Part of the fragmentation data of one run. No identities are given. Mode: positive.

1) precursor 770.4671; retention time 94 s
- > 40 %: 770.4691
- 10–40 %: 496.3387
- ≤ 10 %: 184.0745; 104.1077; 497.3402; 478.3191; 515.3253; 629.2095; 478.3371; 549.2364; 419.2409; 534.2858; 768.0062; 518.3198; 710.2368; 372.9714; 519.3276; 515.3074; 417.0099; 360.9925; 325.0611; 637.3076

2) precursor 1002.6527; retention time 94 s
- > 40 %: 1002.6561
- 10–40 %: 991.6738
- ≤ 10 %: 496.3369; 518.3144; 992.6691; 754.9901; 510.3539; 534.2904; 459.2445; 104.1088; 992.7093; 184.0719; 999.4538

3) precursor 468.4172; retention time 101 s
- > 40 %: 283.1751
- 10–40 %: 451.3631; 133.0856; 89.0604; 177.1117
- ≤ 10 %: 195.1219; 239.1483

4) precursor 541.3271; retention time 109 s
- > 40 %: 541.3276
- 10–40 %: 504.3380; 523.4365
- ≤ 10 %: 104.1070; 219.1746; 457.2021; 505.4278; 511.7892; 483.3668; 184.0713; 504.2762; 487.4104; 506.4234; 481.1881; 321.2174; 162.9441; 504.3946; 502.8034; 501.2383; 281.2386; 445.2695; 524.4417; 523.4614; 240.1038; 245.2189; 539.6105; 321.2440; 316.9510; 185.0810; 483.3461; 482.3591; 481.1619; 469.4132; 290.9420; 281.2511; 439.1717

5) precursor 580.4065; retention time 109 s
- > 40 %: 522.3551
- 10–40 %: 580.4086; 184.0721
- ≤ 10 %: 504.3467

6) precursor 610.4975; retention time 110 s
- > 40 %: 575.4673; 593.4774; 557.4562
- 10–40 %: 610.5015; 523.3582
- ≤ 10 %: 435.3474; 279.2312; 539.4481; 389.3407; 403.3531; 521.4362; 401.3426; 463.3455; 184.0737; 522.3524; 461.3641; 447.2480; 551.2543; 419.3528; 417.3390; 473.3629; 291.2377; 305.2499

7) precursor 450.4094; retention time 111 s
- > 40 %: 433.1535; 450.4153
- 10–40 %: 88.1119; 432.3674; 377.0816
- ≤ 10 %: 433.2114; 404.3720; 319.1952; 433.3727; 319.2207; 415.3257; 261.1315; 433.3008; 414.3654; 404.3925; 390.3458; 321.0453; 147.1170; 141.1276; 120.0867; 147.0818; 432.3775

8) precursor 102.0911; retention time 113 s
- > 40 %: 60.0477; 102.0931
- ≤ 10 %: 60.0846; 58.0680

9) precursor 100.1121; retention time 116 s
- > 40 %: 55.0574; 100.1137; 83.0864
- ≤ 10 %: 53.0428; 58.0681

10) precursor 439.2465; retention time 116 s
- > 40 %: 319.1937
- 10–40 %: 379.2157

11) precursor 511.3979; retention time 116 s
- > 40 %: 184.0732; 493.3482
- 10–40 %: 185.0760; 104.1074
- ≤ 10 %: 125.0000; 105.1109; 328.2899; 509.7359; 86.0980; 434.2708; 258.1110

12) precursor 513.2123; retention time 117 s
- > 40 %: 457.1529
- 10–40 %: 186.0761
- ≤ 10 %: 184.0716; 185.0766; 495.3535; 104.1121; 496.4004; 495.4072; 187.0807; 495.3689; 104.1067; 393.1820; 86.0990

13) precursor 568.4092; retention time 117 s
- > 40 %: 510.3559
- 10–40 %: 568.4052; 184.0729
- ≤ 10 %: 492.3478; 104.1073

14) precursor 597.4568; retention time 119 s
- > 40 %: 510.3528
- 10–40 %: 597.4526; 492.3407
- ≤ 10 %: 184.0716; 104.1072

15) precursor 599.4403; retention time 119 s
- > 40 %: 319.1960; 539.3590; 219.1736; 512.3659; 511.3571; 470.2192
- 10–40 %: 599.4457; 364.1784; 184.0713; 581.3587; 526.2891; 104.1060; 59.0605; 185.0751; 346.1863
- ≤ 10 %: 435.1755; 163.1143; 581.5296; 526.3143; 436.2553; 104.1174; 403.3549

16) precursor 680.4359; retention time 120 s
- > 40 %: 540.3212
- 10–40 %: 620.2978; 540.8172; 620.3488; 184.0707; 104.1081
- ≤ 10 %: 591.1924; 262.0971; 620.2240; 650.2691; 620.3277

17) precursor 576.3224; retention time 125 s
- > 40 %: 576.3231
- 10–40 %: 88.1135; 531.2707
- ≤ 10 %: 119.0859; 263.1272; 397.1995; 133.0660; 411.1831; 307.1178; 574.4976; 235.1473; 433.1583

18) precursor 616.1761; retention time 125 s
- > 40 %: 616.1738
- 10–40 %: 557.1581
- ≤ 10 %: 614.2212; 531.1650; 557.1954; 580.2832; 555.9218; 337.2184

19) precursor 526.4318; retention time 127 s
- > 40 %: 526.4297; 509.1841
- 10–40 %: 184.0723; 327.1998; 453.1217; 185.0755; 509.4035; 186.0768
- ≤ 10 %: 133.0855; 223.0513; 397.0596; 177.1107; 89.0601; 508.3662; 124.9980; 321.0283; 335.1782

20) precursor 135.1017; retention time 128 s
- > 40 %: 73.0668; 135.1038
- 10–40 %: 89.0624
- ≤ 10 %: 117.0924

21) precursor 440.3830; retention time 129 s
- > 40 %: 440.3862; 423.3599; 241.1536
- 10–40 %: 240.1516; 239.1458; 89.0597
- ≤ 10 %: 405.3403; 133.0847; 134.0913; 135.0895; 377.3372; 177.1102; 90.0673; 423.2616; 405.3267; 380.1733; 320.1809; 179.1124; 405.3830; 178.1234; 240.1728

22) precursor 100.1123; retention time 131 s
- > 40 %: 55.0571; 100.1137; 83.0873
- ≤ 10 %: 53.0428; 58.0678

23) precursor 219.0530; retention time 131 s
- > 40 %: 98.9752
- 10–40 %: 98.9889; 159.0302
- ≤ 10 %: 54.9874; 203.1389; 158.9922; 159.0453; 203.1537; 71.9550; 161.1296

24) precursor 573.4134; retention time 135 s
- > 40 %: 453.1820; 555.4456
- 10–40 %: 513.3252; 514.3034; 513.2455; 554.3259
- ≤ 10 %: 291.1637; 289.1514; 546.3627; 469.3216; 457.1313; 537.4398; 514.2808; 487.3000; 537.4129; 399.3558

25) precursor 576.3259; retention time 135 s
- > 40 %: 576.3266
- 10–40 %: 531.2746; 119.0857
- ≤ 10 %: 88.1134; 263.1296; 558.4869; 397.2079; 411.1800; 133.0628; 516.3394; 574.4706; 307.1201; 243.0986; 261.1126; 456.1793; 235.1467; 462.9650

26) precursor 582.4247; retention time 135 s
- > 40 %: 524.3702
- 10–40 %: 184.0724; 582.4219
- ≤ 10 %: 506.3572

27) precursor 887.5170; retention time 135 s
- > 40 %: 399.3084
- 10–40 %: 631.3171; 767.4728; 562.3246; 827.5383; 827.5899
- ≤ 10 %: 546.3368; 547.3331; 827.4478; 546.3660

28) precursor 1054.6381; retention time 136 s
- > 40 %: 524.3692
- 10–40 %: 1054.6345
- ≤ 10 %: 506.3557; 184.0740; 531.3807; 530.3762

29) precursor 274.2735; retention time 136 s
- > 40 %: 274.2771
- 10–40 %: 173.1273; 239.2033

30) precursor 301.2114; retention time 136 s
- > 40 %: 301.2101
- 10–40 %: 180.9759; 132.9352
- ≤ 10 %: 189.0018; 283.1607; 245.0697; 188.9933; 181.0029

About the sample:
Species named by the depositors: Homo sapiens
Study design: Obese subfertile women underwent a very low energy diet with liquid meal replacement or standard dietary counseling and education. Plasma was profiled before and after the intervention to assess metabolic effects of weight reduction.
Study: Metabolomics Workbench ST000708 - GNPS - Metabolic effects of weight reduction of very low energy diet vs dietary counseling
